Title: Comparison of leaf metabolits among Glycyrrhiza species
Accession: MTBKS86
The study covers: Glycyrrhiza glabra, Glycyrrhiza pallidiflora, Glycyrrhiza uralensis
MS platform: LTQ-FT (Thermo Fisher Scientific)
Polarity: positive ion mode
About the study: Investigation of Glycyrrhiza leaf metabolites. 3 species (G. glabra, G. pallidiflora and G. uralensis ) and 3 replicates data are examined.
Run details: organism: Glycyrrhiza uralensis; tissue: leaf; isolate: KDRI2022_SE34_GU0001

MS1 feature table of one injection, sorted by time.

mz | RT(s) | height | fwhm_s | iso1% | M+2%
779.377 | 2692 | 1.7e4 | 16 | 50 | -
235.181 | 2696 | 9.4e4 | 13 | - | -
904.528 | 2696 | 8.2e4 | 12 | 49 | 19
515.322 | 2696 | 7.9e4 | 10 | 27 | -
353.269 | 2696 | 7.8e4 | 10 | 21 | -
909.484 | 2696 | 7.2e4 | 14 | 49 | -
1046.665 | 2696 | 6.7e4 | 10 | 56 | -
283.097 | 2696 | 1.9e4 | 12 | - | -
377.175 | 2696 | 1.6e4 | 20 | - | -
1123.596 | 2698 | 3.8e4 | 14 | 61 | 20
439.175 | 2700 | 6.7e4 | 8 | 35 | -
385.128 | 2700 | 4.6e4 | 8 | - | -
881.543 | 2700 | 3.6e4 | 8 | 53 | -
311.164 | 2700 | 3.2e4 | 6 | 18 | -
455.241 | 2700 | 1.6e4 | 8 | - | -
381.206 | 2702 | 4.5e4 | 9 | 23 | -
781.324 | 2702 | 3.1e4 | 20 | 47 | -
737.333 | 2702 | 2.4e4 | 21 | 48 | -
369.133 | 2702 | 2.1e4 | 7 | - | -
875.479 | 2702 | 1.7e4 | 29 | - | -
480.283 | 2704 | 3.3e4 | 5 | - | -
380.199 | 2704 | 1.6e4 | 8 | - | -
329.066 | 2705 | 5.0e4 | 7 | 20 | -
329.066 | 2706 | 5.5e4 | 6 | 18 | -
496.306 | 2706 | 4.4e4 | 7 | - | -
501.262 | 2706 | 3.3e4 | 10 | - | -
423.217 | 2706 | 2.5e4 | 7 | - | -
370.137 | 2706 | 2.0e4 | 8 | - | -
920.524 | 2708 | 4.7e4 | 10 | 55 | -
974.581 | 2708 | 1.9e4 | 8 | 65 | -
979.536 | 2708 | 1.8e4 | 8 | 59 | -
235.181 | 2709 | 9.1e4 | 17 | 19 | -
925.479 | 2709 | 6.2e4 | 10 | 44 | -
309.999 | 2709 | 5.0e4 | 6 | - | -
1087.556 | 2709 | 1.8e4 | 10 | 61 | -
235.177 | 2711 | 1.7e4 | 19 | - | -
451.284 | 2712 | 3.6e4 | 4 | - | -
435.290 | 2712 | 1.6e4 | 6 | - | -
909.484 | 2714 | 7.6e4 | 10 | 46 | -
904.529 | 2714 | 6.3e4 | 10 | 57 | 19
313.071 | 2714 | 4.2e4 | 6 | 25 | -
327.159 | 2715 | 6.5e4 | 9 | 19 | -
609.294 | 2715 | 2.3e4 | 56 | - | -
315.159 | 2715 | 2.3e4 | 9 | - | -
609.256 | 2715 | 1.8e4 | 56 | - | -
455.241 | 2716 | 3.7e4 | 10 | 29 | -
259.097 | 2716 | 3.4e4 | 10 | - | -
782.465 | 2716 | 2.7e4 | 8 | 55 | -
450.286 | 2716 | 1.8e4 | 11 | - | -
313.071 | 2718 | 6.2e4 | 7 | 17 | -
426.197 | 2718 | 3.2e4 | 7 | - | -
376.028 | 2718 | 1.5e4 | 43 | - | -
537.304 | 2719 | 5.4e4 | 10 | - | -
311.995 | 2719 | 2.1e4 | 67 | - | -
1009.574 | 2721 | 3.4e4 | 37 | 55 | -
426.187 | 2722 | 1.9e4 | 12 | - | -
212.598 | 2725 | 5.5e4 | 6 | - | -
920.526 | 2725 | 3.8e4 | 10 | 39 | 12
212.599 | 2725 | 2.2e4 | 12 | - | -
733.416 | 2726 | 3.3e4 | 14 | 38 | -
451.271 | 2728 | 1.8e4 | 6 | 18 | -
397.238 | 2728 | 1.7e4 | 7 | - | -
379.191 | 2728 | 1.6e4 | 12 | 37 | -
872.522 | 2728 | 1.5e4 | 21 | - | -
888.535 | 2731 | 7.3e4 | 12 | 52 | 14
380.033 | 2731 | 5.1e4 | 34 | - | -
327.161 | 2731 | 3.6e4 | 19 | - | -
379.039 | 2731 | 2.4e4 | 19 | - | -
610.275 | 2731 | 1.5e4 | 44 | - | -
311.164 | 2734 | 2.6e4 | 11 | - | -
872.540 | 2736 | 7.4e4 | 26 | 50 | 15
308.001 | 2736 | 6.3e4 | 17 | - | -
343.081 | 2736 | 5.9e4 | 6 | 26 | -
309.998 | 2736 | 5.9e4 | 32 | 15 | -
877.442 | 2736 | 4.0e4 | 12 | 53 | 20
856.545 | 2736 | 3.7e4 | 18 | 68 | -
811.420 | 2736 | 3.4e4 | 67 | - | -
861.481 | 2736 | 2.7e4 | 11 | 57 | -
861.449 | 2736 | 2.5e4 | 11 | 69 | -
1016.583 | 2736 | 1.6e4 | 11 | - | -
893.435 | 2736 | 1.6e4 | 18 | 46 | -
796.445 | 2737 | 8.1e4 | 26 | - | -
877.477 | 2737 | 4.2e4 | 15 | 54 | 20
643.437 | 2737 | 3.7e4 | 9 | 41 | -
801.400 | 2737 | 3.5e4 | 26 | 41 | 28
299.165 | 2737 | 2.4e4 | 12 | - | -
243.102 | 2737 | 2.3e4 | 7 | - | -
893.522 | 2737 | 1.5e4 | 11 | 31 | -
343.082 | 2739 | 8.4e4 | 9 | 18 | -
819.265 | 2740 | 4.1e4 | 7 | 48 | -
1007.420 | 2740 | 1.8e4 | 10 | - | -
751.313 | 2741 | 1.8e4 | 13 | - | -
773.410 | 2743 | 6.3e4 | 11 | 53 | 13
1004.619 | 2743 | 3.2e4 | 37 | 54 | 12
768.455 | 2744 | 2.8e4 | 10 | 40 | -
383.222 | 2746 | 6.0e4 | 37 | - | -
381.207 | 2746 | 2.1e4 | 12 | 25 | -
1118.726 | 2746 | 1.6e4 | 320 | - | -
395.222 | 2748 | 2.7e4 | 7 | 27 | -
235.177 | 2750 | 1.9e4 | 66 | - | -
397.238 | 2758 | 3.2e4 | 7 | - | -
453.191 | 2760 | 5.5e4 | 10 | - | -
773.410 | 2760 | 2.5e4 | 12 | - | -
379.039 | 2760 | 2.0e4 | 39 | - | -
308.001 | 2763 | 5.3e4 | 20 | - | -
1018.598 | 2763 | 4.8e4 | 12 | 54 | -
1023.553 | 2763 | 4.3e4 | 10 | 50 | 15
309.998 | 2766 | 5.1e4 | 23 | - | -
540.613 | 2766 | 2.1e4 | 34 | - | -
758.470 | 2768 | 1.6e4 | 18 | 45 | -
949.555 | 2768 | 1.6e4 | 10 | - | -
1007.558 | 2770 | 5.9e4 | 12 | 56 | -
1002.602 | 2770 | 5.8e4 | 12 | 59 | -
861.500 | 2772 | 6.0e4 | 14 | 47 | 13
763.425 | 2772 | 3.2e4 | 18 | 48 | 14
856.544 | 2772 | 2.2e4 | 16 | 62 | -
742.475 | 2772 | 1.9e4 | 19 | 38 | -
235.181 | 2774 | 8.9e4 | 8 | 17 | -
845.504 | 2774 | 5.3e4 | 14 | 47 | 16
395.222 | 2774 | 4.5e4 | 11 | 21 | -
747.430 | 2774 | 4.4e4 | 16 | 40 | -
991.562 | 2774 | 4.2e4 | 10 | 49 | -
986.607 | 2776 | 2.4e4 | 14 | 61 | -
933.559 | 2776 | 1.8e4 | 10 | - | -
435.290 | 2779 | 3.8e4 | 8 | 21 | -
840.549 | 2779 | 1.7e4 | 16 | 36 | -
870.523 | 2780 | 3.4e4 | 24 | 49 | -
775.385 | 2782 | 3.1e4 | 12 | 43 | -
717.422 | 2782 | 1.5e4 | 8 | - | -
425.196 | 2784 | 7.6e4 | 8 | 26 | -
904.529 | 2784 | 4.8e4 | 11 | 45 | 13
854.528 | 2784 | 3.3e4 | 18 | 54 | -
383.222 | 2784 | 3.0e4 | 16 | - | -
735.432 | 2784 | 2.1e4 | 11 | 37 | -
909.484 | 2786 | 4.9e4 | 11 | 39 | -
875.479 | 2786 | 4.8e4 | 27 | 48 | -
775.409 | 2786 | 3.5e4 | 17 | 30 | -
311.995 | 2786 | 1.7e4 | 20 | - | -
759.391 | 2787 | 5.7e4 | 11 | 48 | -
719.438 | 2787 | 5.5e4 | 9 | 34 | 11
557.384 | 2787 | 3.4e4 | 9 | 38 | -
539.374 | 2787 | 2.5e4 | 9 | 36 | -
760.421 | 2789 | 3.1e4 | 11 | - | -
754.462 | 2789 | 2.5e4 | 8 | - | -
701.427 | 2789 | 2.4e4 | 11 | 49 | -
859.484 | 2790 | 9.3e4 | 18 | 54 | -
379.039 | 2791 | 1.6e4 | 36 | - | -
773.410 | 2797 | 7.5e4 | 9 | 49 | -
539.320 | 2797 | 1.9e4 | 12 | - | -
534.364 | 2797 | 1.8e4 | 10 | 43 | -
413.303 | 2797 | 1.6e4 | 15 | - | -
451.285 | 2800 | 2.6e4 | 10 | 38 | -
383.113 | 2800 | 2.4e4 | 10 | 22 | -
1005.542 | 2800 | 1.9e4 | 10 | 65 | -
236.184 | 2800 | 1.7e4 | 23 | - | -
1126.690 | 2800 | 1.6e4 | 152 | - | -
861.483 | 2800 | 1.6e4 | 20 | - | -
309.998 | 2802 | 4.7e4 | 42 | - | -
845.504 | 2805 | 5.9e4 | 12 | 52 | 16
593.277 | 2805 | 3.0e4 | 26 | 33 | -
840.549 | 2805 | 1.9e4 | 12 | 51 | -
379.191 | 2805 | 1.6e4 | 12 | 35 | -
872.539 | 2807 | 8.8e4 | 15 | 51 | 13
989.546 | 2807 | 2.0e4 | 10 | 44 | -
877.442 | 2807 | 1.5e4 | 17 | 52 | -
423.178 | 2814 | 2.6e4 | 10 | - | -
861.449 | 2816 | 3.9e4 | 19 | 50 | 12
856.495 | 2816 | 2.1e4 | 21 | 43 | -
451.285 | 2816 | 2.0e4 | 10 | - | -
861.482 | 2817 | 3.6e4 | 21 | 58 | 16
413.303 | 2817 | 3.6e4 | 12 | 29 | -
856.527 | 2817 | 2.5e4 | 19 | 38 | -
757.415 | 2821 | 8.1e4 | 11 | 40 | 10
752.459 | 2821 | 1.9e4 | 11 | 44 | -
235.181 | 2828 | 8.3e4 | 25 | 14 | -
840.549 | 2828 | 4.7e4 | 21 | 51 | 19
845.488 | 2832 | 1.6e4 | 18 | 65 | -
383.222 | 2832 | 1.5e4 | 43 | - | -
376.039 | 2833 | 7.2e4 | 24 | 19 | 104
308.001 | 2833 | 4.0e4 | 30 | - | -
451.285 | 2835 | 6.0e4 | 9 | 29 | -
845.456 | 2835 | 2.3e4 | 20 | 61 | 17
309.998 | 2837 | 4.0e4 | 23 | - | -
763.426 | 2837 | 3.8e4 | 13 | 41 | 11
758.470 | 2837 | 1.8e4 | 23 | 42 | -
453.192 | 2839 | 6.0e4 | 11 | 31 | -
859.484 | 2841 | 6.4e4 | 24 | 49 | -
235.181 | 2845 | 8.2e4 | 8 | - | -
380.035 | 2845 | 2.2e4 | 14 | - | -
235.181 | 2849 | 8.1e4 | 30 | - | -
378.036 | 2854 | 7.2e4 | 38 | - | -
308.001 | 2854 | 4.2e4 | 24 | - | -
235.181 | 2856 | 7.7e4 | 11 | 19 | -
376.039 | 2856 | 6.9e4 | 11 | - | -
235.181 | 2861 | 6.7e4 | 7 | - | -
854.528 | 2861 | 2.8e4 | 12 | 50 | -
545.384 | 2863 | 1.8e4 | 24 | 37 | -
707.438 | 2863 | 1.6e4 | 22 | 42 | -
742.475 | 2865 | 7.6e4 | 24 | 39 | 9
763.426 | 2865 | 4.0e4 | 22 | 39 | 14
758.470 | 2865 | 3.3e4 | 20 | 43 | 12
747.416 | 2865 | 1.8e4 | 24 | 24 | -
747.393 | 2865 | 1.7e4 | 22 | 28 | -
643.254 | 2868 | 9.5e4 | 40 | - | -
1241.538 | 2868 | 7.2e4 | 26 | 81 | 38
1263.520 | 2870 | 3.0e4 | 26 | 76 | 32
235.181 | 2871 | 6.6e4 | 5 | 16 | -
623.279 | 2871 | 1.8e4 | 33 | - | -
843.489 | 2875 | 8.3e4 | 28 | 47 | -
644.257 | 2875 | 3.9e4 | 40 | 19 | -
838.534 | 2877 | 2.9e4 | 27 | 45 | 11
413.302 | 2878 | 2.4e4 | 9 | 40 | -
540.613 | 2878 | 1.8e4 | 82 | - | -
863.515 | 2878 | 1.8e4 | 30 | - | -
621.285 | 2878 | 1.7e4 | 38 | - | -
378.036 | 2882 | 6.9e4 | 29 | 15 | 37
413.303 | 2882 | 5.3e4 | 9 | 27 | -
309.998 | 2882 | 3.8e4 | 44 | - | -
857.468 | 2882 | 1.8e4 | 12 | 47 | -
235.181 | 2885 | 7.6e4 | 25 | 15 | -
847.520 | 2887 | 8.7e4 | 31 | 46 | 13
842.565 | 2887 | 5.5e4 | 31 | 50 | 14
308.002 | 2887 | 4.0e4 | 13 | - | -
893.489 | 2887 | 1.7e4 | 20 | 48 | -
861.499 | 2894 | 6.0e4 | 13 | 53 | 12
856.544 | 2894 | 3.8e4 | 13 | 49 | 15
665.223 | 2894 | 3.5e4 | 14 | 45 | -
1285.475 | 2894 | 2.8e4 | 11 | 104 | 70
643.230 | 2896 | 1.7e4 | 14 | 42 | -
1251.515 | 2896 | 1.7e4 | 14 | 74 | 43
235.181 | 2898 | 7.4e4 | 5 | - | -
843.489 | 2898 | 3.0e4 | 15 | 43 | -
905.490 | 2902 | 7.2e4 | 20 | 54 | 16
898.540 | 2902 | 1.8e4 | 11 | 45 | -
903.495 | 2902 | 1.7e4 | 11 | 57 | -
376.040 | 2904 | 6.8e4 | 10 | - | -
900.534 | 2904 | 4.6e4 | 20 | - | -
887.500 | 2904 | 3.4e4 | 11 | 49 | 19
882.545 | 2904 | 3.0e4 | 11 | 53 | -
643.254 | 2904 | 1.8e4 | 8 | - | -
235.181 | 2907 | 8.5e4 | 37 | 15 | -
376.038 | 2907 | 7.1e4 | 21 | - | -
380.033 | 2907 | 2.5e4 | 19 | 20 | 12
780.460 | 2907 | 1.5e4 | 29 | 30 | -
841.473 | 2909 | 2.6e4 | 13 | 54 | -
901.538 | 2909 | 2.1e4 | 18 | 31 | -
840.549 | 2913 | 9.6e4 | 13 | 50 | 14
378.037 | 2913 | 6.6e4 | 13 | - | -
779.457 | 2913 | 3.8e4 | 29 | - | -
309.998 | 2913 | 3.6e4 | 13 | - | -
787.501 | 2913 | 2.4e4 | 11 | 45 | -
845.456 | 2913 | 2.2e4 | 13 | 52 | -
845.487 | 2913 | 2.1e4 | 11 | - | -
859.483 | 2915 | 3.5e4 | 13 | 44 | 29
1002.602 | 2922 | 2.8e4 | 41 | 62 | 20
1007.558 | 2924 | 3.1e4 | 42 | - | -
235.181 | 2926 | 9.3e4 | 8 | - | -
308.002 | 2926 | 4.1e4 | 8 | - | -
380.033 | 2926 | 2.5e4 | 13 | - | -
829.493 | 2932 | 2.6e4 | 14 | 50 | -
1123.649 | 2932 | 1.6e4 | 11 | - | -
771.506 | 2934 | 6.6e4 | 12 | 42 | 10
824.554 | 2934 | 5.8e4 | 12 | 51 | 16
609.452 | 2934 | 2.8e4 | 12 | 47 | -
829.462 | 2934 | 2.4e4 | 12 | 48 | 13
843.489 | 2935 | 8.4e4 | 25 | 45 | 9
235.181 | 2937 | 9.0e4 | 5 | - | -
1125.688 | 2937 | 5.7e4 | 389 | - | -
725.448 | 2937 | 4.1e4 | 23 | 31 | -
309.998 | 2939 | 4.6e4 | 34 | 12 | 3
1008.561 | 2939 | 1.8e4 | 39 | 30 | -
414.306 | 2939 | 1.7e4 | 13 | - | -
378.037 | 2941 | 7.6e4 | 7 | - | -
376.040 | 2941 | 7.5e4 | 7 | - | -
803.619 | 2944 | 3.4e4 | 12 | 53 | -
747.416 | 2944 | 1.8e4 | 25 | 32 | -
748.434 | 2947 | 5.7e4 | 23 | - | -
563.395 | 2947 | 2.1e4 | 23 | - | -
545.384 | 2947 | 1.9e4 | 23 | 29 | -
742.438 | 2947 | 1.7e4 | 23 | 36 | 9
235.181 | 2948 | 8.4e4 | 13 | - | -
376.038 | 2948 | 7.8e4 | 14 | - | -
380.033 | 2948 | 2.8e4 | 29 | - | -
838.533 | 2948 | 2.4e4 | 14 | 55 | -
378.035 | 2955 | 7.3e4 | 22 | - | -
1123.723 | 2957 | 1.6e4 | 107 | 71 | 26
691.404 | 2959 | 2.0e4 | 22 | 46 | -
376.038 | 2961 | 7.4e4 | 30 | - | -
991.562 | 2961 | 6.5e4 | 32 | 52 | 17
986.607 | 2961 | 4.6e4 | 34 | 64 | 21
235.181 | 2963 | 8.5e4 | 32 | - | -
378.035 | 2969 | 6.8e4 | 23 | - | -
1123.596 | 2969 | 1.7e4 | 254 | 67 | 26
822.538 | 2973 | 3.2e4 | 13 | 46 | 15
841.473 | 2973 | 2.6e4 | 13 | 41 | -
759.431 | 2979 | 1.8e4 | 24 | 44 | -
235.181 | 2986 | 8.7e4 | 9 | - | -
376.039 | 2986 | 7.2e4 | 19 | 20 | 8
308.002 | 2986 | 3.8e4 | 9 | 16 | -
380.034 | 2986 | 2.5e4 | 13 | - | -
511.210 | 2986 | 1.9e4 | 11 | 34 | -
235.181 | 2993 | 6.5e4 | 21 | - | -
629.263 | 2996 | 4.0e4 | 10 | 38 | 8
877.416 | 2996 | 2.1e4 | 10 | - | -
608.285 | 2996 | 1.7e4 | 10 | - | -
1235.562 | 2996 | 1.6e4 | 8 | 72 | -
643.242 | 2998 | 2.0e4 | 11 | - | -
235.181 | 3000 | 7.7e4 | 12 | 18 | -
378.036 | 3000 | 7.4e4 | 21 | - | -
376.040 | 3000 | 6.3e4 | 9 | - | -
540.613 | 3004 | 7.5e4 | 9 | 61 | -
307.994 | 3006 | 2.3e4 | 9 | 15 | 91
553.262 | 3007 | 1.8e4 | 20 | 72 | -
304.641 | 3009 | 2.8e4 | 7 | 62 | -
610.276 | 3011 | 7.2e4 | 48 | - | -
304.642 | 3011 | 6.7e4 | 9 | 26 | -
405.214 | 3011 | 3.1e4 | 7 | - | -
811.390 | 3011 | 2.5e4 | 10 | - | -
810.947 | 3011 | 2.5e4 | 7 | 51 | -
405.465 | 3011 | 2.5e4 | 11 | - | -
1123.653 | 3011 | 2.5e4 | 31 | 64 | -
304.637 | 3011 | 1.6e4 | 7 | 43 | -
626.347 | 3013 | 1.7e4 | 24 | 28 | -
607.267 | 3025 | 2.7e4 | 152 | 35 | -
625.277 | 3025 | 2.5e4 | 89 | - | -
609.303 | 3025 | 2.2e4 | 26 | - | -
611.289 | 3034 | 6.7e4 | 120 | - | -
304.643 | 3034 | 5.4e4 | 15 | - | -
821.410 | 3034 | 5.1e4 | 170 | - | -
610.267 | 3034 | 3.5e4 | 19 | - | -
397.213 | 3034 | 3.3e4 | 29 | - | -
811.407 | 3034 | 2.9e4 | 19 | - | -
304.645 | 3034 | 2.0e4 | 17 | - | -
405.211 | 3036 | 1.7e4 | 23 | 31 | -
811.922 | 3038 | 5.8e4 | 155 | 8 | -
631.265 | 3038 | 1.9e4 | 71 | - | -
308.001 | 3053 | 1.9e4 | 31 | - | -
397.213 | 3062 | 3.1e4 | 44 | - | -
309.999 | 3062 | 1.8e4 | 15 | - | -
1123.649 | 3062 | 1.5e4 | 18 | - | -
304.643 | 3088 | 5.8e4 | 9 | 26 | -
821.923 | 3088 | 5.0e4 | 15 | - | -
397.217 | 3088 | 3.1e4 | 13 | - | -
405.214 | 3088 | 2.9e4 | 9 | - | -
811.390 | 3088 | 2.4e4 | 13 | - | -
810.952 | 3088 | 2.3e4 | 9 | - | -
405.465 | 3088 | 2.3e4 | 9 | - | -
304.645 | 3088 | 2.1e4 | 11 | 23 | -
1123.652 | 3088 | 2.1e4 | 22 | 61 | -
1139.656 | 3095 | 2.1e4 | 9 | 73 | -
308.001 | 3095 | 1.9e4 | 38 | - | -
810.903 | 3101 | 7.5e4 | 170 | - | -
609.294 | 3105 | 7.4e4 | 58 | - | -
810.373 | 3107 | 5.6e4 | 179 | 101 | -
822.412 | 3107 | 1.9e4 | 152 | - | -
397.213 | 3109 | 3.0e4 | 21 | - | -
810.440 | 3111 | 2.7e4 | 58 | - | -
305.144 | 3127 | 1.5e4 | 33 | - | -
609.303 | 3131 | 1.7e4 | 20 | - | -
611.289 | 3133 | 6.6e4 | 54 | - | -
304.642 | 3133 | 5.4e4 | 9 | - | -
397.213 | 3133 | 4.1e4 | 47 | - | -
811.406 | 3133 | 2.7e4 | 13 | - | -
1123.650 | 3133 | 2.1e4 | 69 | - | -
309.998 | 3133 | 2.1e4 | 37 | - | -
308.001 | 3133 | 1.9e4 | 37 | - | -
405.213 | 3133 | 1.6e4 | 9 | - | -
832.401 | 3133 | 1.6e4 | 165 | - | -
811.375 | 3138 | 2.4e4 | 45 | - | -
810.941 | 3144 | 2.2e4 | 58 | - | -
631.265 | 3144 | 2.1e4 | 57 | - | -
308.001 | 3144 | 1.6e4 | 8 | - | -
304.642 | 3163 | 4.7e4 | 20 | - | -
308.002 | 3163 | 1.9e4 | 13 | 13 | -
821.911 | 3172 | 4.3e4 | 171 | - | -
397.213 | 3172 | 3.8e4 | 22 | 21 | -
829.392 | 3172 | 2.2e4 | 171 | 92 | -
304.644 | 3172 | 1.7e4 | 18 | 28 | -
811.406 | 3174 | 2.3e4 | 22 | - | -
309.998 | 3174 | 1.7e4 | 18 | - | -
308.001 | 3174 | 1.7e4 | 18 | - | -
810.416 | 3217 | 3.5e4 | 15 | 83 | -
810.417 | 3347 | 6.5e4 | 12 | 96 | -
